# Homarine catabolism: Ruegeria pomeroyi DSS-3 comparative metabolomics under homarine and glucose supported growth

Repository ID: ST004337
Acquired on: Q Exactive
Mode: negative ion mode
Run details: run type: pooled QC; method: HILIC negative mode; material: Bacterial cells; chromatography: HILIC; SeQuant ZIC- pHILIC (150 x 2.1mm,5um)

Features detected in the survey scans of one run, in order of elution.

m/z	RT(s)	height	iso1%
61.0264	1260	4.1e4	-
61.0368	1261	4.8e4	-
107.0432	1262	1.6e5	-
61.0174	1262	1.1e5	-
176.0458	1262	4.4e4	-
225.0890	1263	4.4e4	-
61.0262	1263	4.3e4	-
123.9314	1263	3.9e4	-
127.0501	1264	1.0e5	-
320.8957	1264	4.7e4	-
336.8983	1264	4.4e4	-
75.9933	1264	4.0e4	-
61.0027	1265	7.0e4	-
246.9297	1265	5.5e4	-
162.0776	1266	5.4e4	-
61.0089	1267	6.2e4	-
228.0695	1267	4.4e4	-
142.0400	1268	5.0e4	-
78.9577	1269	3.9e4	-
81.0445	1269	4.4e5	8
131.0353	1269	3.2e5	-
218.0678	1269	4.2e4	-
180.0771	1269	4.1e4	-
155.0453	1270	4.4e4	-
200.0936	1273	5.8e4	-
135.0665	1273	5.5e4	-
230.1043	1273	5.4e4	-
226.0730	1273	4.6e4	-
156.0557	1273	4.6e4	-
162.0300	1273	4.5e4	-
203.0569	1273	3.9e4	-
61.0266	1274	4.1e4	-
199.0618	1274	4.1e4	-
147.0190	1274	3.9e4	-
158.0350	1276	5.3e4	-
115.0057	1278	4.3e4	-
169.0509	1278	4.1e4	-
61.0132	1279	5.3e4	-
132.0292	1279	4.6e4	-
182.0563	1279	4.6e4	-
200.0572	1279	4.1e4	-
176.0568	1281	4.8e4	-
61.0049	1282	4.7e4	-
159.0302	1282	4.3e4	-
122.0348	1283	3.8e5	-
94.9918	1283	2.6e5	-
156.9074	1283	1.6e5	-
157.9083	1283	4.0e4	-
262.9073	1286	4.8e4	-
100.9843	1288	1.7e5	-
115.0030	1290	4.5e4	-
284.2675	1291	4.6e4	-
248.9730	1291	4.3e4	-
214.0803	1292	9.4e4	-
112.9844	1292	3.8e5	-
61.0165	1293	1.3e5	-
160.9090	1293	6.9e4	-
107.0369	1293	5.2e4	-
61.0358	1294	1.1e5	-
158.9078	1294	6.7e4	-
76.0027	1294	6.4e4	-
61.0257	1294	5.8e4	-
204.0886	1294	4.7e4	-
137.0539	1294	4.2e4	-
176.0568	1294	4.1e4	-
174.0776	1294	4.0e4	-
115.0501	1295	5.7e4	-
230.1044	1295	4.9e4	-
196.9350	1295	3.9e4	-
141.0004	1296	7.3e4	-
157.0111	1296	5.2e4	-
116.9583	1296	3.9e4	-
158.0715	1297	5.5e4	-
132.0192	1297	5.2e4	-
180.0771	1298	6.3e4	-
194.9392	1298	5.9e4	-
75.9933	1298	4.4e4	-
250.9473	1298	4.3e4	-
126.0185	1298	4.1e4	-
117.0909	1298	4.0e4	-
95.9789	1299	2.4e5	-
68.9945	1299	6.4e4	-
182.0563	1299	5.3e4	-
228.0694	1299	5.2e4	-
123.0300	1299	4.4e4	-
94.9918	1300	2.9e5	-
74.9925	1300	2.2e5	-
61.0167	1300	1.7e5	-
144.9744	1300	7.0e4	-
61.0086	1300	6.1e4	-
61.0266	1300	5.2e4	-
157.9083	1300	5.0e4	-
128.0090	1300	4.2e4	-
174.9538	1300	4.0e4	-
214.0803	1301	1.1e5	-
96.9762	1304	1.8e5	-
188.9535	1304	4.3e4	-
101.0595	1305	1.3e5	-
173.9566	1305	5.4e4	-
76.9901	1305	4.4e4	-
